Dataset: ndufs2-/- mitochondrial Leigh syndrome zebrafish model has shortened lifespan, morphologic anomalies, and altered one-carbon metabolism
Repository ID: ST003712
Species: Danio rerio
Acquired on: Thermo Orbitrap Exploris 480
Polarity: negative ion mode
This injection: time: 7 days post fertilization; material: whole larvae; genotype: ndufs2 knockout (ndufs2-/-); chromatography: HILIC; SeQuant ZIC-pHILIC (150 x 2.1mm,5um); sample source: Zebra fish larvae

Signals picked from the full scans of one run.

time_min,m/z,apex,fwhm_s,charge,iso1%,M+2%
0.59,114.937,1.8e6,34,-,-,-
0.59,116.935,7.9e5,13,-,-,-
0.59,240.872,3.1e5,13,-,-,-
0.59,200.913,2.5e5,12,-,-,-
0.59,237.872,1.8e5,12,-,-,-
0.61,134.048,6.1e5,17,-,-,-
0.61,184.939,5.0e5,13,-,-,-
0.61,234.873,2.3e5,12,-,-,-
0.61,238.871,2.3e5,12,-,-,-
0.61,258.922,2.2e5,10,-,-,-
0.61,330.920,2.0e5,12,-,-,-
0.61,276.933,1.8e5,12,-,-,-
0.61,100.986,1.8e5,12,-,-,-
0.61,258.871,1.5e5,12,-,-,-
0.61,167.022,1.4e5,12,-,-,-
0.61,239.872,1.2e5,9,-,-,-
0.64,117.929,6.5e5,23,-,-,-
0.64,159.894,4.0e5,23,-,-,-
0.64,146.966,3.4e5,12,-,-,-
0.64,114.934,3.2e5,19,-,-,-
0.64,164.896,2.6e5,16,-,-,-
0.64,160.936,2.5e5,19,-,-,-
0.64,118.927,1.8e5,19,-,-,-
0.64,198.955,1.7e5,12,-,-,-
0.66,166.055,2.0e6,14,-,-,-
0.66,92.928,1.1e6,12,-,-,-
0.66,160.893,3.7e5,14,-,-,-
0.66,156.895,3.6e5,19,-,-,-
0.66,248.582,2.5e5,10,-,-,-
0.66,204.905,2.3e5,14,-,-,-
0.66,110.899,2.1e5,10,-,-,-
0.66,98.025,1.9e5,13,-,-,-
0.66,198.906,1.6e5,12,-,-,-
0.66,236.871,1.4e5,9,-,-,-
0.66,143.072,1.3e5,12,-,-,-
0.69,98.967,6.4e5,17,-,-,-
0.69,185.969,6.4e5,12,-,-,-
0.69,162.894,5.9e5,23,-,-,-
0.69,119.947,4.4e5,12,-,-,-
0.69,205.959,4.0e5,12,-,-,-
